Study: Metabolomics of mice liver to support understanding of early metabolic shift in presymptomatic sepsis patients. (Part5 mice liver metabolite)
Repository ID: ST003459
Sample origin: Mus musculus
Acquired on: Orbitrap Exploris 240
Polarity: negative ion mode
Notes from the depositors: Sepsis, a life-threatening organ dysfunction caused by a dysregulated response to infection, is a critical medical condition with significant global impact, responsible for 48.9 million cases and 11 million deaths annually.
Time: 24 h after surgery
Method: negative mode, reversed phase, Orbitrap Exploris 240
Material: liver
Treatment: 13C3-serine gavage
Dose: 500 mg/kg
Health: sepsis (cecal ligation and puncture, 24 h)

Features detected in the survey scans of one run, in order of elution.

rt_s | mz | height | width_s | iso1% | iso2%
330 | 513.163 | 1.6e5 | 3 | - | -
330 | 359.055 | 1.5e5 | 3 | - | -
330 | 326.060 | 1.4e5 | 3 | - | -
330 | 321.001 | 1.4e5 | 3 | - | -
330 | 318.167 | 1.3e5 | 5 | - | -
330 | 376.011 | 1.2e5 | 3 | - | -
330 | 463.983 | 1.2e5 | 3 | - | -
330 | 386.039 | 1.1e5 | 3 | - | -
330 | 263.026 | 1.1e5 | 3 | - | -
330 | 154.089 | 1.1e5 | 3 | - | -
330 | 331.030 | 1.0e5 | 3 | - | -
330 | 301.152 | 8.2e4 | 2 | - | -
330 | 335.043 | 7.2e4 | 3 | - | -
330 | 262.018 | 6.6e4 | 3 | - | -
330 | 306.028 | 6.1e4 | 3 | - | -
330 | 305.989 | 6.0e4 | 3 | - | -
330 | 322.998 | 5.9e4 | 3 | - | -
330 | 325.014 | 5.9e4 | 3 | - | -
330 | 316.057 | 5.5e4 | 3 | - | -
330 | 330.167 | 5.3e4 | 7 | - | -
330 | 302.080 | 5.2e4 | 3 | - | -
331 | 443.161 | 3.8e5 | 3 | - | -
331 | 475.983 | 3.5e5 | 3 | 26 | -
331 | 304.079 | 3.4e5 | 3 | - | -
331 | 640.253 | 3.0e5 | 3 | - | -
331 | 489.167 | 2.1e5 | 3 | - | -
331 | 129.019 | 1.9e5 | 3 | - | -
331 | 503.101 | 1.3e5 | 3 | 53 | -
331 | 316.038 | 1.0e5 | 3 | - | -
331 | 85.030 | 1.0e5 | 3 | - | -
331 | 255.044 | 1.0e5 | 3 | - | -
331 | 171.116 | 9.9e4 | 3 | - | -
331 | 488.178 | 9.9e4 | 3 | - | -
331 | 296.987 | 8.7e4 | 3 | - | -
331 | 536.225 | 8.1e4 | 3 | - | -
331 | 638.916 | 6.2e4 | 3 | - | -
331 | 240.110 | 5.2e4 | 3 | - | -
332 | 357.226 | 3.6e5 | 3 | - | -
332 | 375.977 | 2.7e5 | 3 | - | -
332 | 346.162 | 1.2e5 | 4 | - | -
332 | 310.118 | 8.9e4 | 3 | - | -
332 | 365.948 | 8.7e4 | 2 | - | -
332 | 399.083 | 8.2e4 | 3 | - | -
332 | 338.136 | 7.3e4 | 3 | - | -
332 | 388.134 | 5.5e4 | 3 | - | -
332 | 102.949 | 3.6e5 | 12 | - | -
332 | 505.079 | 1.8e5 | 2 | - | -
332 | 550.111 | 1.4e5 | 2 | - | -
332 | 392.128 | 1.3e5 | 2 | - | -
332 | 426.090 | 1.3e5 | 2 | - | -
332 | 388.173 | 1.1e5 | 3 | - | -
332 | 435.112 | 1.1e5 | 2 | - | -
332 | 434.123 | 8.5e4 | 2 | - | -
332 | 505.114 | 7.6e4 | 2 | - | -
333 | 601.198 | 3.5e5 | 2 | 29 | -
333 | 665.831 | 2.0e5 | 3 | 67 | -
333 | 371.266 | 1.8e5 | 3 | - | -
333 | 274.141 | 1.4e5 | 4 | - | -
333 | 555.192 | 1.4e5 | 2 | - | -
333 | 316.152 | 1.1e5 | 4 | - | -
333 | 453.170 | 9.5e4 | 3 | - | -
333 | 427.097 | 9.3e4 | 3 | - | -
334 | 467.933 | 3.4e5 | 4 | 31 | -
334 | 583.119 | 3.2e5 | 3 | 33 | -
334 | 661.135 | 3.1e5 | 3 | - | -
334 | 345.178 | 3.0e5 | 3 | - | -
334 | 426.073 | 2.9e5 | 3 | 42 | -
334 | 564.194 | 2.9e5 | 3 | - | -
334 | 497.063 | 2.8e5 | 3 | 38 | -
334 | 411.110 | 2.2e5 | 3 | - | -
334 | 421.044 | 2.2e5 | 3 | - | -
334 | 232.931 | 2.0e5 | 7 | 13 | -
334 | 318.010 | 1.9e5 | 3 | - | -
334 | 431.076 | 1.8e5 | 3 | - | -
334 | 587.007 | 1.7e5 | 3 | - | -
334 | 188.941 | 1.6e5 | 6 | 14 | -
334 | 117.056 | 1.6e5 | 3 | - | -
334 | 472.078 | 1.4e5 | 3 | - | -
334 | 294.030 | 1.2e5 | 3 | - | -
334 | 253.968 | 1.2e5 | 3 | - | -
334 | 420.034 | 1.1e5 | 3 | - | -
334 | 374.049 | 1.1e5 | 3 | - | -
334 | 399.114 | 1.0e5 | 3 | - | -
334 | 575.006 | 9.8e4 | 3 | - | -
334 | 366.131 | 9.7e4 | 3 | - | -
334 | 229.937 | 9.6e4 | 7 | - | -
334 | 442.053 | 9.0e4 | 3 | - | -
334 | 213.124 | 8.7e4 | 28 | - | -
334 | 185.947 | 8.6e4 | 7 | - | -
334 | 297.978 | 8.1e4 | 3 | - | -
334 | 157.931 | 8.1e4 | 7 | - | -
334 | 280.041 | 8.0e4 | 5 | - | -
334 | 387.224 | 8.0e4 | 3 | - | -
334 | 143.952 | 7.9e4 | 7 | - | -
334 | 421.927 | 7.9e4 | 3 | - | -
334 | 316.964 | 7.9e4 | 3 | - | -
334 | 308.007 | 7.8e4 | 3 | - | -
334 | 175.942 | 7.0e4 | 5 | - | -
334 | 293.939 | 6.9e4 | 3 | - | -
334 | 282.007 | 6.3e4 | 3 | - | -
334 | 263.997 | 5.9e4 | 3 | - | -
334 | 337.957 | 5.8e4 | 3 | - | -
334 | 266.012 | 5.5e4 | 3 | - | -
334 | 191.020 | 5.4e4 | 6 | - | -
334 | 315.168 | 5.2e4 | 4 | - | -
334 | 542.061 | 3.7e5 | 4 | 34 | -
334 | 496.055 | 2.4e5 | 4 | - | -
334 | 302.172 | 2.4e5 | 3 | - | -
334 | 408.175 | 2.3e5 | 3 | - | -
334 | 244.130 | 2.2e5 | 3 | - | -
334 | 312.951 | 1.6e5 | 4 | - | -
334 | 377.990 | 1.6e5 | 4 | - | -
334 | 254.976 | 1.3e5 | 4 | - | -
334 | 322.980 | 1.3e5 | 4 | 16 | -
334 | 455.933 | 1.2e5 | 5 | 21 | 25
334 | 297.939 | 1.0e5 | 3 | - | -
334 | 326.992 | 9.6e4 | 4 | - | -
334 | 441.046 | 7.9e4 | 3 | - | -
334 | 301.934 | 7.2e4 | 4 | - | -
334 | 532.032 | 6.5e4 | 4 | - | -
334 | 314.948 | 5.6e4 | 4 | - | -
334 | 464.045 | 5.2e4 | 3 | - | -
335 | 392.035 | 3.4e5 | 3 | 13 | -
335 | 298.966 | 2.4e5 | 3 | - | -
335 | 367.961 | 1.5e5 | 5 | - | -
335 | 501.080 | 1.4e5 | 3 | - | -
335 | 355.000 | 1.3e5 | 4 | - | -
335 | 361.105 | 1.1e5 | 3 | - | -
335 | 359.230 | 9.4e4 | 3 | - | -
335 | 288.937 | 8.9e4 | 5 | - | -
335 | 306.999 | 8.3e4 | 4 | - | -
335 | 630.866 | 6.3e4 | 5 | - | -
335 | 422.987 | 6.2e4 | 5 | - | -
335 | 373.974 | 5.8e4 | 3 | - | -
335 | 369.957 | 5.6e4 | 4 | - | -
335 | 256.973 | 5.2e4 | 4 | - | -
336 | 382.006 | 2.1e5 | 3 | - | -
336 | 641.377 | 1.8e5 | 3 | 65 | -
336 | 376.982 | 1.3e5 | 3 | - | -
336 | 384.003 | 8.5e4 | 3 | - | -
336 | 143.935 | 7.7e4 | 20 | - | -
336 | 371.977 | 6.7e4 | 3 | - | -
336 | 321.972 | 5.2e4 | 3 | - | -
336 | 400.170 | 1.8e5 | 3 | - | -
336 | 172.868 | 1.6e5 | 33 | - | -
336 | 92.920 | 8.2e4 | 56 | - | -
336 | 322.154 | 5.3e4 | 3 | - | -
336 | 566.283 | 5.3e4 | 3 | - | -
336 | 374.157 | 5.2e4 | 3 | - | -
337 | 418.090 | 2.3e5 | 3 | - | -
337 | 735.489 | 2.2e5 | 3 | 32 | -
337 | 474.257 | 1.7e5 | 3 | - | -
337 | 407.230 | 8.6e4 | 3 | - | -
337 | 414.248 | 6.0e4 | 3 | - | -
337 | 163.929 | 6.0e4 | 33 | - | -
338 | 366.131 | 3.8e5 | 3 | 18 | -
338 | 89.024 | 3.7e5 | 7 | - | -
338 | 346.047 | 1.1e5 | 3 | - | -
338 | 336.018 | 8.8e4 | 3 | - | -
338 | 348.120 | 8.4e4 | 3 | - | -
338 | 402.149 | 5.4e4 | 3 | - | -
338 | 126.881 | 2.9e5 | 31 | - | -
338 | 288.157 | 2.0e5 | 3 | - | -
338 | 170.833 | 1.0e5 | 23 | - | -
338 | 138.907 | 9.4e4 | 67 | - | -
338 | 332.183 | 9.0e4 | 3 | - | -
338 | 168.836 | 7.2e4 | 13 | - | -
338 | 134.988 | 6.8e4 | 13 | - | -
338 | 207.919 | 6.6e4 | 35 | - | -
339 | 293.114 | 3.9e5 | 3 | 15 | -
339 | 238.858 | 9.9e4 | 12 | - | -
339 | 442.032 | 6.7e4 | 3 | - | -
339 | 330.167 | 6.5e4 | 3 | - | -
340 | 381.067 | 2.0e5 | 3 | - | -
340 | 388.173 | 1.7e5 | 3 | 20 | -
340 | 415.231 | 1.5e5 | 3 | - | -
340 | 424.058 | 1.3e5 | 3 | - | -
340 | 317.126 | 9.8e4 | 3 | - | -
340 | 414.029 | 9.5e4 | 3 | - | -
340 | 393.128 | 7.8e4 | 3 | - | -
340 | 404.000 | 7.0e4 | 3 | - | -
340 | 316.188 | 6.7e4 | 3 | - | -
340 | 344.183 | 9.9e4 | 3 | - | -
340 | 399.273 | 8.6e4 | 3 | - | -
340 | 272.162 | 8.1e4 | 4 | - | -
340 | 308.005 | 7.5e4 | 3 | - | -
340 | 172.830 | 6.9e4 | 12 | - | -
340 | 396.127 | 6.6e4 | 3 | - | -
341 | 187.109 | 2.9e5 | 3 | 8 | -
341 | 306.008 | 2.3e5 | 3 | - | -
341 | 316.036 | 2.1e5 | 3 | - | -
341 | 341.984 | 1.6e5 | 3 | - | -
341 | 331.112 | 1.5e5 | 3 | - | -
341 | 380.230 | 1.4e5 | 3 | - | -
341 | 360.178 | 1.3e5 | 3 | 22 | -
341 | 343.981 | 9.2e4 | 3 | - | -
341 | 249.063 | 9.2e4 | 3 | - | -
341 | 376.155 | 7.8e4 | 3 | - | -
341 | 307.016 | 6.7e4 | 3 | - | -
341 | 285.107 | 6.1e4 | 3 | - | -
